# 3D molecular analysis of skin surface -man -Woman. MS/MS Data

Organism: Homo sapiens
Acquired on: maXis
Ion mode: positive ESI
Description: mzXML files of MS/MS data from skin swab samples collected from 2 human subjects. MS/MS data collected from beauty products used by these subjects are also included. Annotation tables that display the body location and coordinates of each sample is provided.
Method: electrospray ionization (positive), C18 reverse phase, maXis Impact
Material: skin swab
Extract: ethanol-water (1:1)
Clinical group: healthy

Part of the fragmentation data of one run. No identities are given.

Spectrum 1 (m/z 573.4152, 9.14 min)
573.4136 100
571.4410 33
571.3542 38
571.3192 42
570.4587 29
570.3066 26
570.2380 26
569.6271 50
538.3621 29
509.3395 36
478.5445 26
460.9719 24
437.1953 28
432.3649 28
426.8044 26
419.2196 24
405.1347 26
399.2039 33
375.1887 28
374.0215 28
338.9688 25
317.1693 32
315.0009 26
270.9803 33
205.1140 34
134.9956 40
117.0911 32
104.0197 39

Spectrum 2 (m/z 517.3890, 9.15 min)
515.4008 59
515.3566 50
515.2723 40
514.3034 49
480.5757 79
479.4028 33
439.9004 44
400.8161 39
395.0990 37
388.2691 19
387.9163 60
385.4507 36
385.1890 17
339.9700 43
315.0042 100
309.9841 41
277.2148 81
271.9120 41
270.9801 53
262.9425 29
256.9135 50
243.1032 57
235.1204 46
226.9439 77
208.9111 20
182.8238 7
162.0457 46
135.0072 86

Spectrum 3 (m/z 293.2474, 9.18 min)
291.1298 12
277.8741 7
275.1964 24
273.2357 22
273.2135 18
252.9663 15
226.9555 17
202.9816 11
175.0975 18
162.1316 16
162.0784 12
161.1330 34
160.1311 100
160.0426 13
158.9693 13
151.1093 13

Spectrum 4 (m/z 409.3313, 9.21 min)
409.3288 100
407.3128 3
395.2570 10
379.1388 7
370.7110 9
339.0053 14
296.8904 10
275.0946 11
272.9863 13
272.9301 10
270.9751 43
269.0935 9
269.0609 10
238.8242 10
233.8098 15
230.1632 12
204.9003 13
192.2339 11
178.8360 5
173.0783 12
143.1198 12
135.0045 15

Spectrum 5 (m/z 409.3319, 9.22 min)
409.3287 100
407.3497 4
407.2894 7
407.2004 5
403.3347 4
380.0197 2
324.8008 6
315.2310 4
298.0580 7
270.9789 18
264.2385 5
252.1795 6
159.1178 8
137.9579 4
135.0010 11
76.9632 7

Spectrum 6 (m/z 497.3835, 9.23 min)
497.3786 52
495.4096 17
495.3653 100
495.3343 41
494.9711 42
494.8383 27
494.3531 43
458.9665 22
457.4158 32
451.3577 33
430.8977 13
411.9094 21
394.3087 26
385.0644 53
369.7811 21
360.0033 25
359.0259 26
341.8886 30
313.3363 21
297.0075 17
294.9326 54
289.9195 26
259.1164 35
247.0197 31
227.9587 28
226.9570 27
177.8450 12
160.9634 23

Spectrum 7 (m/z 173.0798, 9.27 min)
173.0794 100
171.0659 8
159.1431 11
158.9698 3
139.9828 9
137.0525 6
134.0956 8
120.0627 9
78.0567 6

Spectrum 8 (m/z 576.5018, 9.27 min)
576.4968 100
574.8798 21
574.4177 22
574.4046 19
573.4250 31
551.0438 14
549.6151 13
530.2392 20
522.1313 14
465.0284 14
442.9537 12
440.9329 17
434.0518 14
425.2034 16
382.2930 13
380.9788 13
359.0294 12
356.0269 12
343.9232 12
316.0056 13
262.1175 12
261.1389 21
226.9593 10
218.9331 22
184.8913 16
164.9241 12
150.0108 16
134.9982 16

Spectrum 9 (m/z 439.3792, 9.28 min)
439.3755 100
437.4710 6
437.3253 19
437.2457 45
436.7304 16
407.2375 17
403.8708 8
385.7172 25
371.2831 10
354.9575 23
343.1043 14
328.3202 2
324.8548 18
304.9629 13
298.9385 15
260.9491 15
227.8777 3
135.0051 16

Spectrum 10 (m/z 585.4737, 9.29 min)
585.4715 100
583.3468 6
583.0875 3
582.4591 3
573.0771 4
538.4139 3
519.9877 3
518.2365 3
470.5594 3
452.0599 3
451.0576 4
448.9498 3
383.0023 3
381.0952 4
353.2869 3
331.2095 3
315.0035 10
312.9701 4
311.0050 4
309.1826 4
271.9813 3
270.9777 5
247.0167 3
227.0671 4
173.0787 3
171.0710 4
135.0031 3
127.1089 3

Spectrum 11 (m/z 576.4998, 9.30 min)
576.4944 100
574.3452 30
574.2927 35
573.8159 42
573.4075 54
573.3250 15
573.2534 22
571.2729 17
545.3865 33
509.2506 18
474.8866 31
445.1637 26
399.9843 43
396.3784 33
376.2078 27
364.8911 28
354.0430 23
315.0014 22
309.9915 27
287.9777 15
270.9746 28
269.8684 13
227.1811 39
217.0846 35
208.1383 35
143.1154 35
135.0028 29
78.1041 20

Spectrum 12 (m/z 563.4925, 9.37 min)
561.8213 39
561.4004 55
561.2412 47
560.3675 40
537.2913 44
527.3272 50
514.9288 34
497.3287 34
427.1210 47
427.0223 40
422.2731 39
314.3124 37
314.1254 40
313.3094 73
294.9424 38
271.1150 44
256.2650 43
255.2675 100
254.0726 40
226.9493 57
197.2265 72
175.1372 47
156.1888 39
155.1831 50
139.0844 42
135.0002 39
122.0925 48
117.0890 35
